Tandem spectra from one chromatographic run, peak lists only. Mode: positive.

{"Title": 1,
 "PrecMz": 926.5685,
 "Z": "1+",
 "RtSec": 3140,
 "mz_array": [264.290, 283.104, 302.238, 387.091, 509.295, 558.572, 566.097, 569.621, 584.786, 628.520, 664.780, 666.625, 685.849, 765.533, 830.510, 883.084, 908.242, 909.059],
 "intensity_array": [151, 578, 131, 140, 172, 186, 124, 119, 328, 227, 217, 999, 229, 125, 126, 214, 466, 675]}

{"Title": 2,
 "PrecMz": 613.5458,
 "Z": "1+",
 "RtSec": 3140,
 "mz_array": [91.053, 93.069, 95.084, 97.100, 105.068, 107.084, 109.100, 117.068, 119.084, 121.099, 131.084, 133.100, 147.115, 203.176, 287.233, 501.239, 520.498, 521.507],
 "intensity_array": [999, 490, 643, 431, 446, 364, 300, 311, 686, 460, 362, 594, 439, 463, 511, 282, 290, 462]}

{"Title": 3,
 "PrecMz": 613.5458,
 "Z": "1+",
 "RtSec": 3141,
 "mz_array": [113.148, 171.205, 183.207, 203.072, 241.271, 245.096, 263.239, 269.272, 287.208, 309.091, 345.353, 436.819, 449.791, 514.519, 522.427],
 "intensity_array": [108, 99, 228, 163, 137, 197, 99, 999, 419, 248, 90, 46, 75, 68, 96]}

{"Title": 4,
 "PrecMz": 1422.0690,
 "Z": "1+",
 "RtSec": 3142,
 "mz_array": [688.575, 689.586, 690.557, 704.661, 706.532, 715.578, 716.562, 720.618, 730.548, 732.577, 733.625, 746.624, 814.673, 817.858, 856.619, 873.688, 915.640, 1363.071],
 "intensity_array": [21, 45, 999, 102, 112, 16, 153, 23, 37, 688, 61, 145, 16, 16, 17, 38, 112, 57]}

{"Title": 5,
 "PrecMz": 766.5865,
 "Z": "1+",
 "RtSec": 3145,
 "mz_array": [184.093, 184.995, 210.992, 265.289, 293.233, 331.341, 349.433, 401.313, 410.375, 415.372, 504.581, 556.416, 557.552, 571.462, 626.664, 631.668, 690.506, 708.652],
 "intensity_array": [999, 116, 42, 108, 157, 53, 31, 45, 24, 27, 45, 29, 35, 45, 159, 211, 24, 120]}

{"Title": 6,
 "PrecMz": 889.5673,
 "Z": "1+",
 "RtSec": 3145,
 "mz_array": [265.039, 317.985, 329.355, 387.179, 429.490, 534.823, 544.700, 565.643, 659.012, 698.615, 706.779, 710.611, 724.777, 780.623, 787.854, 800.715, 805.959, 853.999],
 "intensity_array": [251, 201, 233, 220, 496, 282, 428, 319, 238, 265, 385, 182, 304, 194, 999, 277, 258, 443]}

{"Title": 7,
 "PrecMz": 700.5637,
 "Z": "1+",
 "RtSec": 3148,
 "mz_array": [95.084, 146.980, 184.071, 221.753, 252.265, 256.260, 264.265, 282.275, 288.976, 312.955, 367.895, 461.507, 490.489, 495.469, 502.486, 520.497, 583.936, 641.441],
 "intensity_array": [17, 67, 116, 15, 95, 20, 999, 121, 14, 15, 16, 17, 24, 48, 26, 47, 16, 53]}

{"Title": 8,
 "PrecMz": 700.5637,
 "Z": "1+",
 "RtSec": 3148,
 "mz_array": [336.370, 387.366, 429.712, 440.375, 522.308, 538.738, 576.775, 641.593, 680.543, 682.735, 700.570],
 "intensity_array": [73, 48, 47, 176, 127, 240, 96, 999, 379, 391, 521]}

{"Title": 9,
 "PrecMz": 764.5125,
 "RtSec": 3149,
 "mz_array": [91.053, 93.069, 95.084, 105.068, 107.084, 109.100, 117.068, 119.084, 121.099, 131.084, 133.099, 135.115, 184.071, 265.249, 337.269, 339.284, 623.494, 666.449],
 "intensity_array": [59, 38, 89, 37, 35, 46, 43, 53, 55, 51, 30, 56, 999, 29, 50, 207, 174, 75]}

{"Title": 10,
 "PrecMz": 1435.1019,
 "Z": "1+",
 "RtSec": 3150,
 "mz_array": [685.666, 702.566, 703.609, 716.673, 717.722, 729.605, 732.604, 733.572, 746.701, 747.608, 835.668, 856.613, 886.819, 915.049, 915.664, 916.628, 1376.057, 1417.048],
 "intensity_array": [18, 144, 667, 24, 40, 11, 902, 70, 118, 18, 16, 18, 18, 57, 999, 25, 27, 13]}

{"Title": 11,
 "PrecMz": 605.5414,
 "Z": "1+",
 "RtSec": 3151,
 "mz_array": [135.093, 151.186, 165.143, 239.160, 247.251, 249.309, 263.306, 264.279, 265.287, 266.217, 267.233, 275.310, 279.182, 293.213, 321.351, 349.326, 531.638, 549.379],
 "intensity_array": [69, 65, 99, 383, 87, 69, 79, 125, 693, 100, 174, 195, 70, 999, 191, 471, 273, 177]}

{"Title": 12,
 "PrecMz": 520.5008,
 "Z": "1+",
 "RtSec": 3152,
 "mz_array": [95.084, 109.100, 121.100, 252.265, 256.260, 264.265, 280.259, 282.275, 502.491, 520.500],
 "intensity_array": [11, 10, 15, 131, 28, 999, 18, 192, 39, 29]}

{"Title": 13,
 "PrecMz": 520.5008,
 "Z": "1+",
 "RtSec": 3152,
 "mz_array": [256.203, 264.323, 318.727, 366.978, 502.608, 507.122],
 "intensity_array": [72, 899, 39, 16, 999, 106]}

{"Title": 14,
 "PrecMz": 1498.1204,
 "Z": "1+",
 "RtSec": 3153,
 "mz_array": [732.624, 733.666, 746.627, 747.707, 764.715, 765.642, 766.645, 767.494, 780.705, 915.771, 949.828, 1003.507, 1017.594, 1130.730, 1131.562, 1132.495, 1223.084, 1439.147],
 "intensity_array": [712, 107, 199, 40, 91, 108, 999, 39, 75, 87, 33, 35, 25, 187, 623, 152, 54, 61]}

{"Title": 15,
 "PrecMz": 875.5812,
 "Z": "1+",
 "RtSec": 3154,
 "mz_array": [259.163, 276.336, 405.268, 414.424, 472.205, 614.648, 615.696, 616.750, 690.934, 752.575, 760.478, 764.381, 774.379, 777.883, 788.468, 841.892, 857.950, 866.266],
 "intensity_array": [263, 229, 299, 281, 387, 646, 837, 197, 517, 183, 524, 188, 268, 447, 563, 203, 999, 713]}

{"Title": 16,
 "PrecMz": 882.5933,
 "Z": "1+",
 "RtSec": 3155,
 "mz_array": [184.081, 185.061, 234.249, 462.851, 518.927, 570.611, 616.667, 683.828, 712.654, 732.575, 766.519, 795.734, 798.621, 836.639, 864.446],
 "intensity_array": [999, 87, 210, 52, 183, 148, 350, 190, 44, 250, 90, 399, 176, 186, 560]}

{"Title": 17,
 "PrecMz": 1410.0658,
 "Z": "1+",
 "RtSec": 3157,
 "mz_array": [678.601, 679.653, 692.678, 705.646, 706.702, 707.498, 720.705, 732.584, 733.535, 746.618, 747.632, 888.722, 889.687, 890.557, 915.592, 916.621, 1342.763, 1352.009],
 "intensity_array": [999, 530, 147, 553, 562, 59, 90, 933, 509, 198, 148, 249, 506, 46, 81, 36, 32, 32]}

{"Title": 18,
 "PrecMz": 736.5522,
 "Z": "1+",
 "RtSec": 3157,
 "mz_array": [104.106, 124.998, 127.002, 184.071, 185.074, 186.075, 187.078],
 "intensity_array": [11, 59, 14, 999, 253, 262, 62]}

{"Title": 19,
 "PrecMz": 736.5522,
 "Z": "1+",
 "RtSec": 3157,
 "mz_array": [183.995, 184.970, 186.071, 188.087, 408.086, 475.706, 483.568, 498.653, 591.794, 596.528, 600.412, 607.976, 622.074, 623.004, 639.458, 677.530, 678.567, 729.105],
 "intensity_array": [999, 205, 313, 43, 20, 19, 22, 21, 12, 23, 14, 20, 19, 23, 35, 65, 39, 22]}

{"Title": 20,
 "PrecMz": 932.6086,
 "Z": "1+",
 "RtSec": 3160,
 "mz_array": [307.311, 342.280, 513.558, 529.572, 590.950, 649.327, 655.418, 672.844, 732.623, 754.857, 770.628, 787.624, 873.774, 874.647, 877.345, 913.713, 914.742, 923.871],
 "intensity_array": [692, 553, 495, 592, 832, 742, 573, 476, 457, 584, 871, 611, 667, 647, 999, 521, 980, 541]}

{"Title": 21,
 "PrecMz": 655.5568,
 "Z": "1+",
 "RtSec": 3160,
 "mz_array": [91.053, 93.069, 95.084, 97.100, 105.068, 107.084, 109.100, 117.068, 119.084, 121.099, 123.115, 131.084, 133.099, 135.115, 145.099, 147.115, 203.176, 655.556],
 "intensity_array": [523, 352, 843, 268, 478, 244, 566, 137, 503, 273, 258, 211, 397, 156, 169, 213, 269, 999]}

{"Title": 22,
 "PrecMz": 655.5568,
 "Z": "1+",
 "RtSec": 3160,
 "mz_array": [145.030, 171.085, 173.155, 185.106, 187.162, 201.200, 203.137, 215.124, 229.194, 241.190, 267.237, 297.250, 315.322, 341.291, 353.294, 371.295, 387.317, 581.608],
 "intensity_array": [125, 93, 96, 88, 92, 107, 185, 121, 81, 77, 172, 241, 161, 709, 132, 999, 75, 116]}

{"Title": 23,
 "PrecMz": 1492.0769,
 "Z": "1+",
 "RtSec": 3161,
 "mz_array": [732.596, 733.586, 734.727, 746.657, 747.597, 748.733, 757.702, 758.618, 759.643, 760.613, 772.632, 773.606, 774.760, 915.740, 916.623, 942.797, 1432.141, 1433.026],
 "intensity_array": [999, 898, 239, 161, 147, 33, 39, 797, 992, 544, 120, 156, 75, 58, 34, 53, 82, 31]}

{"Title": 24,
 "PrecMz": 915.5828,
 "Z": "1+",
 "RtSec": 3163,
 "mz_array": [104.106, 131.084, 184.071, 221.038, 236.262, 297.255, 306.184, 315.264, 317.054, 341.300, 371.289, 576.122, 634.418, 655.556, 729.302, 732.538, 816.725, 830.928],
 "intensity_array": [48, 16, 999, 15, 16, 31, 14, 67, 18, 118, 143, 15, 15, 88, 16, 45, 14, 16]}

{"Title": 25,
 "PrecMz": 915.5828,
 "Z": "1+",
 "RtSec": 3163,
 "mz_array": [336.086, 341.248, 353.348, 371.375, 557.272, 583.338, 603.956, 631.633, 655.592, 656.268, 659.384, 662.763, 686.406, 732.663, 733.677, 746.768, 753.978, 897.547],
 "intensity_array": [40, 26, 35, 38, 29, 24, 28, 32, 999, 90, 42, 22, 34, 864, 64, 68, 25, 118]}

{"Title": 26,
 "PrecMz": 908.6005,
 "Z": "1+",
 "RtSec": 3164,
 "mz_array": [282.154, 341.231, 359.985, 401.088, 429.072, 503.146, 504.010, 522.665, 626.769, 810.735, 819.467, 820.725, 834.787, 848.371, 849.591, 850.476, 890.353, 891.298],
 "intensity_array": [461, 685, 289, 275, 483, 452, 628, 502, 309, 381, 999, 255, 459, 746, 895, 539, 513, 816]}

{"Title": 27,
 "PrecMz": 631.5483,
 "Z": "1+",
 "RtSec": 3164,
 "mz_array": [93.069, 94.072, 95.084, 96.088, 97.100, 107.084, 109.100, 121.100, 122.103, 123.115, 131.084, 135.115, 149.130, 206.195, 341.300, 342.304, 343.306, 631.550],
 "intensity_array": [440, 152, 999, 160, 360, 333, 544, 460, 144, 264, 151, 322, 145, 142, 391, 712, 526, 956]}

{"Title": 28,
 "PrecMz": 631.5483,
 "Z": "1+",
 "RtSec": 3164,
 "mz_array": [205.247, 206.253, 265.261, 271.254, 272.270, 273.259, 293.334, 341.252, 342.278, 343.267, 346.309, 347.287, 349.298, 396.377, 397.399],
 "intensity_array": [11, 18, 20, 35, 58, 32, 20, 396, 999, 492, 15, 16, 12, 12, 14]}

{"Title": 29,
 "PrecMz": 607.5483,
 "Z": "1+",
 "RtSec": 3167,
 "mz_array": [95.084, 96.088, 97.100, 98.103, 107.084, 109.100, 110.103, 111.115, 121.099, 122.103, 123.115, 124.118, 135.115, 136.118, 149.130, 265.249, 266.252, 607.548],
 "intensity_array": [483, 197, 232, 116, 56, 366, 135, 132, 130, 76, 142, 70, 146, 78, 57, 83, 107, 999]}

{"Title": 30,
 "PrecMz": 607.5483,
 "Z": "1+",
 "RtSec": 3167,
 "mz_array": [137.153, 151.140, 165.152, 194.187, 240.192, 247.234, 248.301, 265.272, 266.227, 267.210, 268.204, 294.322, 295.248, 305.296, 321.312, 322.312, 323.374, 533.633],
 "intensity_array": [90, 66, 73, 62, 59, 63, 119, 503, 999, 604, 418, 92, 79, 62, 211, 381, 92, 428]}

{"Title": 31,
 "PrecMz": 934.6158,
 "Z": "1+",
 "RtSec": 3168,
 "mz_array": [197.043, 286.925, 629.603, 631.353, 652.176, 670.409, 751.607, 833.598, 845.543, 847.428, 860.899, 875.865, 878.437, 888.834, 889.704, 898.841, 909.590, 916.661],
 "intensity_array": [34, 102, 999, 52, 40, 36, 33, 29, 43, 33, 46, 48, 61, 46, 53, 52, 46, 56]}

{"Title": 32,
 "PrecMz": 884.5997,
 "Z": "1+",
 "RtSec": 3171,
 "mz_array": [180.941, 184.088, 242.731, 398.718, 461.065, 618.609, 662.085, 702.495, 739.896, 826.581],
 "intensity_array": [350, 194, 285, 106, 133, 322, 157, 233, 878, 999]}

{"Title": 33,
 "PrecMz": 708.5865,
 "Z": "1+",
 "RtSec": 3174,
 "mz_array": [104.106, 124.998, 184.071, 185.074, 186.075, 187.079],
 "intensity_array": [10, 25, 999, 298, 196, 16]}

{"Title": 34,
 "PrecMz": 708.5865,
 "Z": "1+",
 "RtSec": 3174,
 "mz_array": [136.126, 170.217, 184.035, 185.065, 186.080, 262.034, 321.079, 456.166, 465.487, 583.452, 584.532, 597.036, 649.002, 653.667, 669.925, 690.616, 702.600, 704.739],
 "intensity_array": [55, 65, 999, 493, 141, 36, 33, 47, 71, 56, 73, 68, 46, 110, 45, 73, 36, 39]}

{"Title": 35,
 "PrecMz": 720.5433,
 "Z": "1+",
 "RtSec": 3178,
 "mz_array": [184.135, 591.189, 597.542, 647.199],
 "intensity_array": [999, 48, 154, 196]}

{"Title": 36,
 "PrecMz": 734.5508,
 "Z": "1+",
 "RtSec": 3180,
 "mz_array": [184.014, 185.000, 186.103, 482.394, 498.403, 716.610],
 "intensity_array": [999, 309, 129, 67, 11, 11]}

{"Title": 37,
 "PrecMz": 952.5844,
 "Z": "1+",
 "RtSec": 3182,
 "mz_array": [224.129, 281.350, 413.321, 507.305, 589.153, 610.586, 628.917, 636.530, 646.222, 655.704, 667.475, 711.606, 791.391, 896.920, 909.390, 916.788, 921.646, 936.038],
 "intensity_array": [263, 999, 417, 539, 195, 483, 286, 290, 527, 587, 221, 373, 273, 533, 245, 998, 251, 692]}

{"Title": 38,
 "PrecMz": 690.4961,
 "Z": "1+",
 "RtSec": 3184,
 "mz_array": [149.169, 184.075, 275.173, 296.260, 317.095, 337.305, 369.350, 385.220, 423.460, 521.749, 534.027, 590.254, 631.715, 634.778, 676.196],
 "intensity_array": [383, 736, 343, 302, 192, 249, 962, 298, 299, 578, 256, 140, 999, 551, 234]}

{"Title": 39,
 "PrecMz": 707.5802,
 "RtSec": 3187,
 "mz_array": [184.046, 185.059, 237.545],
 "intensity_array": [999, 940, 107]}

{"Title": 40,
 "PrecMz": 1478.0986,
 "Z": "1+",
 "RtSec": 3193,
 "mz_array": [718.582, 719.615, 720.574, 721.280, 732.557, 733.701, 734.624, 745.706, 746.718, 758.600, 759.646, 760.615, 772.624, 903.622, 941.619, 942.639, 943.649, 1419.179],
 "intensity_array": [57, 48, 692, 23, 52, 27, 98, 22, 40, 999, 86, 47, 148, 48, 62, 41, 38, 46]}

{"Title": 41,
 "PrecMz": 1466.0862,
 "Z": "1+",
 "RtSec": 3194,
 "mz_array": [706.605, 707.619, 708.618, 732.646, 733.615, 734.615, 746.626, 747.653, 758.636, 759.622, 760.651, 772.669, 773.661, 915.612, 916.728, 942.737, 1406.137, 1407.162],
 "intensity_array": [145, 141, 29, 837, 999, 199, 126, 150, 128, 177, 47, 26, 25, 38, 63, 28, 57, 21]}

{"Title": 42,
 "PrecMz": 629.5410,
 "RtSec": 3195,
 "mz_array": [93.069, 95.084, 97.100, 105.068, 107.084, 109.100, 119.084, 121.099, 123.115, 135.115, 137.131, 163.146, 205.192, 267.265, 271.238, 341.300, 395.309, 629.541],
 "intensity_array": [112, 233, 86, 45, 111, 127, 43, 128, 86, 82, 46, 44, 90, 46, 69, 667, 53, 999]}

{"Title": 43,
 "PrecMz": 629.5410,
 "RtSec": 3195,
 "mz_array": [163.086, 173.154, 201.164, 205.165, 267.246, 271.193, 285.328, 289.236, 319.276, 327.324, 339.271, 341.317, 342.291, 343.346, 345.290, 347.245, 395.373, 555.665],
 "intensity_array": [15, 14, 12, 19, 34, 98, 13, 26, 18, 13, 57, 999, 48, 21, 109, 20, 29, 17]}

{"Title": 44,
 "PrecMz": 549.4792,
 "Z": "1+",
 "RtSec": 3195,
 "mz_array": [93.069, 95.084, 97.100, 107.084, 109.100, 111.079, 111.115, 121.099, 123.115, 135.115, 137.130, 149.130, 151.145, 153.125, 163.146, 219.207, 237.218, 549.479],
 "intensity_array": [201, 999, 356, 188, 552, 35, 156, 464, 259, 353, 125, 148, 36, 38, 38, 30, 51, 48]}

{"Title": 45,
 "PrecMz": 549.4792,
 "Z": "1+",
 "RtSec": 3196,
 "mz_array": [125.125, 137.182, 151.184, 183.221, 237.203, 245.258, 264.183, 265.321, 285.259, 293.166, 313.310, 457.820, 485.322, 530.804, 531.561],
 "intensity_array": [79, 419, 133, 247, 748, 495, 240, 999, 445, 131, 563, 141, 82, 217, 176]}

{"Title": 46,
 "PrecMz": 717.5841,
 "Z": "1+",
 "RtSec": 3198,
 "mz_array": [184.138, 185.146, 252.214, 365.286, 425.325, 478.387, 535.774, 621.454],
 "intensity_array": [999, 264, 176, 77, 45, 60, 56, 102]}

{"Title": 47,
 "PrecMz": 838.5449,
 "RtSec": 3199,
 "mz_array": [598.609, 653.697, 779.641],
 "intensity_array": [749, 999, 911]}

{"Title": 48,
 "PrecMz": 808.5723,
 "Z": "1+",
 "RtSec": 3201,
 "mz_array": [183.943, 516.793, 544.181, 570.273, 628.670, 749.689],
 "intensity_array": [999, 19, 63, 109, 25, 59]}

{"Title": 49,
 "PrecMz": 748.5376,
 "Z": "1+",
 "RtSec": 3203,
 "mz_array": [184.038, 184.990, 185.948, 199.107, 362.142, 372.899, 403.275, 432.351, 510.426, 547.571, 563.602, 576.531, 622.671, 623.498, 650.518, 689.578, 704.562, 748.543],
 "intensity_array": [999, 94, 100, 115, 148, 75, 200, 216, 123, 330, 852, 93, 188, 110, 373, 168, 107, 331]}

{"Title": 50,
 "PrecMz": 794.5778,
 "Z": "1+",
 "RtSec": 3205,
 "mz_array": [184.159, 185.072, 340.177, 392.440, 442.667, 512.399, 538.346, 611.570, 614.784, 632.609, 735.540, 776.571],
 "intensity_array": [638, 120, 158, 110, 48, 254, 105, 665, 269, 452, 999, 77]}

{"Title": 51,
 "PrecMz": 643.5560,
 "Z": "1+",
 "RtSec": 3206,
 "mz_array": [91.053, 93.069, 95.084, 97.100, 99.079, 105.069, 107.084, 109.100, 111.115, 119.084, 121.100, 123.115, 131.084, 133.099, 135.115, 145.099, 149.130, 191.177],
 "intensity_array": [399, 932, 999, 256, 78, 271, 621, 564, 112, 186, 527, 196, 149, 135, 267, 120, 86, 97]}

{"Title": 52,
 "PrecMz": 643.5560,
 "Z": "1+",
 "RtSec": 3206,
 "mz_array": [145.098, 187.128, 191.128, 203.117, 229.203, 247.262, 261.178, 267.253, 285.182, 303.318, 323.239, 341.294, 345.312, 353.361, 359.280, 375.264, 569.569, 587.664],
 "intensity_array": [75, 77, 172, 76, 77, 71, 71, 208, 394, 196, 77, 760, 92, 105, 999, 79, 166, 106]}

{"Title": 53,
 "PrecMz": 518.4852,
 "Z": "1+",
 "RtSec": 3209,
 "mz_array": [250.250, 256.260, 262.249, 280.260, 500.476],
 "intensity_array": [129, 21, 999, 195, 12]}

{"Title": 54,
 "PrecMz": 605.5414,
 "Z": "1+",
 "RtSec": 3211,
 "mz_array": [93.069, 95.084, 97.100, 107.084, 109.100, 111.115, 121.099, 123.115, 135.115, 137.131, 149.130, 151.146, 163.146, 165.162, 247.238, 265.249, 267.264, 605.541],
 "intensity_array": [38, 504, 257, 48, 327, 138, 127, 172, 126, 76, 86, 47, 44, 44, 70, 201, 68, 999]}

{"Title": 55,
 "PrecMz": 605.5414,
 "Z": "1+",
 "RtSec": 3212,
 "mz_array": [135.147, 137.129, 149.182, 151.133, 163.141, 237.148, 247.211, 249.275, 265.249, 266.047, 267.298, 285.325, 293.219, 303.333, 321.229, 341.284, 531.573, 532.650],
 "intensity_array": [57, 50, 64, 59, 50, 31, 218, 96, 999, 47, 447, 39, 37, 54, 384, 49, 246, 35]}

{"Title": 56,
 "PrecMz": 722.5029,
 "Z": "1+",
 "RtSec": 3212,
 "mz_array": [91.053, 93.069, 95.084, 105.068, 117.068, 119.084, 121.099, 129.053, 131.084, 133.099, 145.099, 146.980, 184.071, 185.074, 201.161, 266.280, 359.253, 364.256],
 "intensity_array": [88, 89, 91, 72, 69, 107, 72, 99, 109, 73, 75, 75, 999, 188, 77, 157, 615, 264]}

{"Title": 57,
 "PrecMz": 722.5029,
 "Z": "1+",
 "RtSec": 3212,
 "mz_array": [184.054, 185.137, 266.317, 359.276, 361.285, 362.238, 364.269, 597.517, 598.517, 704.560],
 "intensity_array": [66, 22, 16, 349, 19, 55, 999, 26, 102, 185]}

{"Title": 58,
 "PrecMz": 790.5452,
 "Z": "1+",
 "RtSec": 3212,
 "mz_array": [184.049, 226.266, 262.213, 264.282, 478.244, 484.366, 520.047, 580.682, 605.828, 610.762, 628.735, 649.641, 662.543, 692.490, 730.386, 731.767],
 "intensity_array": [603, 149, 674, 136, 64, 83, 51, 93, 204, 903, 201, 501, 262, 999, 63, 553]}

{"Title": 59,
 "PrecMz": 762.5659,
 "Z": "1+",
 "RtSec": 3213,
 "mz_array": [104.106, 124.998, 127.002, 184.070, 185.074, 186.075, 187.078],
 "intensity_array": [13, 52, 11, 999, 176, 204, 41]}

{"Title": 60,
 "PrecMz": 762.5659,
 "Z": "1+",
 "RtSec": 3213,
 "mz_array": [183.994, 184.984, 186.008, 187.120, 497.298, 500.596, 504.698, 577.540, 621.528, 664.536, 703.558, 719.594, 744.734],
 "intensity_array": [999, 189, 225, 35, 13, 14, 12, 385, 38, 15, 47, 15, 48]}

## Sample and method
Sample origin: Homo sapiens
Instrument: LTQ Orbitrap Velos
Sample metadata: material: cultured lung cells, lipid extract; method: lipidomics LC-MS/MS, positive mode, C18 column, LTQ Orbitrap Velos; treatment: mock infection; strain: Calu-3; time: 24 h; extract: MPLEx chloroform/methanol, organic phase (lipids)
Dataset: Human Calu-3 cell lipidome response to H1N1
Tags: omics, lipidomics, H7N9
Repository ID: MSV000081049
